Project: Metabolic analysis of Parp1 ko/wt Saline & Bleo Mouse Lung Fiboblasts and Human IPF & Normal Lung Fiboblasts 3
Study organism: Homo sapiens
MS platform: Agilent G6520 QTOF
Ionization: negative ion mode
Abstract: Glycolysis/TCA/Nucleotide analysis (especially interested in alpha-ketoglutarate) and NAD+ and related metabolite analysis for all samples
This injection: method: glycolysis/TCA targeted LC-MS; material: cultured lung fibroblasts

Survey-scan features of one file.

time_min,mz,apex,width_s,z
3.67,367.357,1.5e4,15,1
3.74,365.341,3.5e4,15,1
3.74,311.168,3.2e4,15,1
3.74,242.077,1.7e4,51,-
3.77,339.325,7.1e3,16,1
3.79,363.325,1.1e4,15,1
3.82,388.251,5.7e3,16,1
3.82,361.309,5.6e3,14,-
3.86,297.152,9.7e3,16,1
3.87,359.294,2.3e4,16,1
3.87,217.029,1.9e4,75,-
3.87,337.310,1.6e4,16,1
3.87,311.294,1.3e4,21,1
3.87,89.024,1.2e4,93,-
3.87,134.047,4.3e3,22,-
3.89,357.278,1.9e4,17,1
3.89,335.294,8.1e3,18,1
3.92,333.277,1.8e4,20,1
3.94,355.263,1.4e4,18,1
3.94,113.024,7.6e3,79,-
3.96,215.032,5.2e4,56,-
3.96,309.279,5.2e4,23,-
3.96,367.235,4.8e3,22,-
3.97,331.263,1.4e5,22,1
3.99,297.278,8.2e3,24,-
4.01,310.282,1.2e4,24,-
4.01,511.325,6.0e3,21,1
4.02,216.035,4.2e3,50,-
4.04,328.236,1.1e5,22,-
4.04,507.295,2.1e4,21,-
4.04,365.217,8.7e3,24,1
4.07,342.244,5.3e3,23,-
4.09,327.232,4.6e5,22,-
4.09,329.248,2.3e5,23,1
4.09,363.209,1.5e4,22,1
4.09,509.310,1.0e4,21,1
4.09,508.298,6.6e3,20,-
4.09,311.156,6.2e3,48,-
4.09,379.250,4.9e3,23,1
4.11,463.325,1.8e4,24,1
4.12,307.263,4.4e4,24,1
4.16,295.263,8.0e3,25,-
4.21,283.264,9.4e5,25,1
4.21,341.212,6.5e3,11,-
4.22,305.247,1.4e5,25,1
4.22,483.295,3.2e4,23,1
4.22,310.147,3.0e4,55,-
4.22,462.313,7.4e3,25,-
4.22,377.235,5.2e3,24,1
4.24,339.208,1.5e4,23,-
4.29,461.310,2.8e4,24,-
4.31,303.233,1.0e6,24,1
4.31,315.229,5.4e3,17,1
4.31,340.211,4.0e3,23,-
4.32,281.248,1.6e6,23,1
4.32,317.225,6.5e3,25,-
4.34,909.548,3.2e4,25,1
4.34,907.533,9.8e3,25,1
4.36,201.022,1.3e5,16,1
4.37,870.555,5.0e3,25,-
4.39,269.248,2.9e4,24,1
4.39,121.065,9.6e3,16,-
4.39,867.537,6.3e3,24,1
4.41,301.217,1.1e5,21,1
4.41,911.562,2.5e4,25,1
4.41,914.582,5.6e3,24,1
4.42,459.295,1.5e4,21,1
4.44,885.550,6.9e5,21,1
4.44,883.533,1.8e5,19,1
4.44,881.518,1.2e5,19,1
4.44,267.232,1.8e4,18,1
4.44,871.545,1.0e4,21,1
4.44,869.550,9.8e3,24,-
4.46,279.233,9.0e5,19,1
4.46,857.518,2.1e5,18,1
4.46,913.577,1.3e4,24,-
4.46,843.536,6.5e3,18,1
4.47,855.502,1.1e4,17,1
4.49,255.232,2.5e6,17,1
4.49,861.547,6.2e4,16,1
4.49,435.295,2.8e4,20,1
4.49,278.220,1.4e4,16,-
4.49,199.006,6.2e3,12,-
4.51,351.220,9.2e3,20,1
4.51,1176.236,7.5e3,17,1
4.54,277.216,7.0e4,15,-
4.56,253.217,6.0e5,14,1
4.56,833.517,5.9e4,15,1
4.56,835.532,5.0e4,16,1
4.56,275.201,6.8e3,14,1
4.57,433.279,9.8e3,15,1
4.57,831.500,4.0e3,14,1
4.59,187.006,3.4e4,11,1
4.59,241.217,2.8e4,16,1
4.59,559.301,8.0e3,15,1
4.59,807.500,7.4e3,17,1
4.61,347.258,1.8e4,14,1
4.61,251.201,1.4e4,16,1
4.62,343.227,2.7e4,15,1
4.64,249.185,1.0e4,16,1
4.66,345.242,1.7e4,19,1
4.67,555.271,9.4e4,17,1
4.67,533.284,5.8e3,20,1
4.69,227.201,1.7e5,17,1
4.69,511.301,1.3e4,18,1
4.71,130.086,1.4e5,58,1
4.72,531.271,2.6e4,19,1
4.74,323.258,7.5e3,19,1
4.76,319.227,2.3e5,19,1
4.76,172.991,1.6e5,14,1
4.76,509.287,6.8e4,19,1
4.76,532.273,7.6e3,12,-
4.77,321.241,2.4e4,21,1
4.77,225.185,1.7e4,20,-
4.79,355.203,1.6e4,20,-
4.81,357.206,7.0e3,19,1
4.82,507.271,3.7e4,21,1
4.82,529.256,7.1e3,20,1
4.86,317.212,3.1e4,21,1
4.87,483.272,5.2e4,21,1
4.87,223.170,7.5e3,21,1
4.91,321.043,3.7e4,14,1
4.91,157.036,7.8e3,44,1
4.91,307.240,5.6e3,9,-
4.92,299.256,6.7e3,22,1
4.94,213.185,7.7e3,26,-
4.94,237.149,5.2e3,24,-
4.94,472.186,4.2e3,57,-
4.97,481.256,9.8e3,23,1
4.97,241.211,6.1e3,21,-
4.99,239.076,3.9e4,85,-
4.99,88.040,7.9e3,62,-
4.99,299.201,5.7e3,21,1
5.01,199.170,2.3e4,24,-
5.01,241.179,7.4e3,19,-
5.01,161.045,6.0e3,152,-
5.02,295.227,8.9e4,22,1
5.06,331.204,6.6e3,21,1
5.06,239.161,5.4e3,28,-
5.09,188.986,3.6e4,15,1
5.14,179.055,9.8e4,90,1
5.14,244.137,1.2e4,23,-
5.14,297.241,7.9e3,28,-
5.14,197.154,4.6e3,25,1
5.16,240.080,4.5e3,81,-
5.19,293.184,5.5e3,16,-
5.24,293.179,6.1e3,19,1
5.27,116.071,4.9e4,52,1
5.39,153.018,4.3e4,17,1
5.39,171.138,6.4e3,40,1
5.41,387.166,2.2e4,36,-
5.41,220.118,8.8e3,58,-
5.41,243.078,6.2e3,24,-
5.41,271.227,4.4e3,34,-
5.47,373.173,1.0e4,44,-
5.47,146.081,1.0e4,64,-
5.47,296.134,7.4e3,50,-
5.54,549.173,5.8e3,101,-
5.56,806.273,5.3e3,89,-
5.57,242.079,7.3e4,101,1
5.59,114.055,2.4e4,55,-
5.59,294.071,1.2e4,34,-
5.59,294.114,5.9e3,15,-
5.59,573.218,4.6e3,76,-
5.64,371.159,7.4e3,44,-
5.69,316.116,1.0e5,89,1
5.74,157.123,8.0e3,52,-
5.76,164.071,8.2e4,38,1
5.76,421.173,1.4e4,37,-
5.76,344.134,8.1e3,23,1
5.82,147.045,5.0e3,38,-
5.94,460.184,7.7e3,33,-
5.94,539.180,6.7e3,56,1
5.97,203.082,3.6e4,35,-
6.02,282.084,3.6e4,64,-
6.04,405.145,8.0e3,46,-
6.06,148.043,2.3e4,51,-
6.06,204.085,4.9e3,32,1
6.07,387.179,4.9e3,8,-
6.09,292.071,3.5e4,117,-
6.14,212.002,8.2e4,22,1
6.19,575.163,4.7e3,64,-
6.21,222.134,6.6e3,89,1
6.21,217.024,4.7e3,18,1
6.22,150.041,4.6e3,57,-
6.22,171.006,4.4e3,105,-
6.26,283.086,4.9e3,62,1
6.29,294.070,1.2e4,82,-
6.31,512.268,5.8e3,72,-
6.31,318.089,4.4e3,40,-
6.42,379.082,5.7e3,141,-
6.47,377.084,1.5e4,140,-
6.49,379.248,8.3e3,72,-
6.52,248.972,6.5e3,157,-
6.54,329.190,1.8e4,63,1
6.57,345.142,2.2e4,32,-
6.74,130.051,8.2e3,72,-
6.91,388.196,7.9e3,67,-
6.92,572.290,5.6e3,67,-
6.94,352.220,2.1e4,68,-
